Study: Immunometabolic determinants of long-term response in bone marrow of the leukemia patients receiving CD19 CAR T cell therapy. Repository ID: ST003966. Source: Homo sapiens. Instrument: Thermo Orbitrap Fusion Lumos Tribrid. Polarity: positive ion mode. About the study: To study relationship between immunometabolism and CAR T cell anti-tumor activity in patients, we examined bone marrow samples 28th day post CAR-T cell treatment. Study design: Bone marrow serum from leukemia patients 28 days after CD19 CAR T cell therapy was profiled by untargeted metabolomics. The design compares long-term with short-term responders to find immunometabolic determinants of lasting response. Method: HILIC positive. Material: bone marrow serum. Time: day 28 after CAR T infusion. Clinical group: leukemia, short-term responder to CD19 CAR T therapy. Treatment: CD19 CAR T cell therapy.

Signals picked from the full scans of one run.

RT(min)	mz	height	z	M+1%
0.94	301.216	3.2e5	-	-
0.94	175.148	2.8e5	-	-
0.94	345.226	2.7e5	-	-
0.94	585.428	2.6e5	-	-
0.94	153.091	2.3e5	-	-
0.94	311.154	1.8e5	-	-
0.95	321.315	1.6e6	-	-
0.95	440.358	1.5e6	-	-
0.95	520.509	1.2e6	-	-
0.95	310.311	7.7e5	-	-
0.95	410.311	6.8e5	-	-
0.95	229.143	3.8e5	-	-
0.95	295.137	3.4e5	-	-
0.95	556.442	3.2e5	-	-
0.95	383.331	3.1e5	-	-
0.95	173.132	3.0e5	-	-
0.95	282.279	2.0e5	-	-
0.95	159.117	1.8e5	-	-
0.95	310.201	1.8e5	-	-
0.95	444.384	1.7e5	-	-
0.96	644.494	1.8e6	-	-
0.96	401.341	1.7e6	1	30
0.96	336.311	1.6e6	-	-
0.96	417.373	1.5e6	-	-
0.96	96.044	1.5e6	-	-
0.96	435.383	1.5e6	1	23
0.96	319.284	1.4e6	-	-
0.96	354.337	1.4e6	-	-
0.96	398.241	1.2e6	-	-
0.96	600.468	1.2e6	-	-
0.96	702.536	8.3e5	-	-
0.96	437.399	7.9e5	-	-
0.96	110.060	6.0e5	-	-
0.96	284.295	6.0e5	-	-
0.96	387.347	5.8e5	-	-
0.96	491.374	5.0e5	-	-
0.96	454.337	4.9e5	-	-
0.96	156.113	4.4e5	-	-
0.96	453.394	4.2e5	-	-
0.96	462.395	3.4e5	-	-
0.96	459.347	3.2e5	-	-
0.96	408.369	2.6e5	-	-
0.96	368.315	2.3e5	-	-
0.96	151.112	1.7e5	-	-
0.96	381.298	1.8e6	-	-
0.96	284.128	1.6e6	-	-
0.96	377.326	1.4e6	-	-
0.96	352.321	1.4e6	1	22
0.96	380.337	7.0e5	-	-
0.96	256.264	6.9e5	-	-
0.96	396.295	5.2e5	-	-
0.96	87.044	3.5e5	-	-
0.97	247.242	2.0e6	-	-
0.97	337.274	1.2e6	-	-
0.97	790.588	1.1e6	-	-
0.97	329.150	1.0e6	-	-
0.97	484.366	9.2e5	-	-
0.97	411.383	9.1e5	-	-
0.97	97.101	9.1e5	-	-
0.97	460.353	7.2e5	-	-
0.98	535.400	1.5e6	-	-
0.98	383.316	1.3e6	-	-
0.98	438.379	1.2e6	-	-
0.98	178.287	1.0e6	-	-
0.98	455.345	9.5e5	-	-
0.98	126.136	9.2e5	-	-
0.98	498.364	8.3e5	-	-
0.98	535.471	6.7e5	-	-
0.98	437.363	6.4e5	-	-
0.98	443.352	3.6e5	-	-
0.99	425.399	2.0e6	-	-
0.99	423.383	1.9e6	-	-
0.99	343.129	1.8e6	-	-
0.99	608.448	1.7e6	-	-
0.99	336.326	1.6e6	-	-
0.99	326.306	1.4e6	-	-
0.99	440.323	9.2e5	-	-
0.99	115.054	8.0e5	-	-
0.99	80.131	6.4e5	-	-
0.99	135.044	4.6e5	-	-
1.00	253.097	2.0e6	-	-
1.00	285.123	1.9e6	-	-
1.00	89.060	1.3e6	-	-
1.00	213.102	1.1e6	-	-
1.00	462.337	8.3e5	-	-
1.00	441.394	7.9e5	-	-
1.00	177.091	4.2e5	-	-
1.00	280.155	4.0e5	-	-
1.01	340.270	2.0e6	-	-
1.01	369.263	1.5e6	-	-
1.01	484.349	1.4e6	-	-
1.01	377.166	1.3e6	-	-
1.01	596.524	1.1e6	-	-
1.01	427.167	3.8e5	-	-
1.02	161.132	2.0e6	-	-
1.02	135.117	1.9e6	-	-
1.02	107.085	1.9e6	-	-
1.02	293.211	1.5e6	-	-
1.02	97.065	1.3e6	-	-
1.02	149.132	1.1e6	-	-
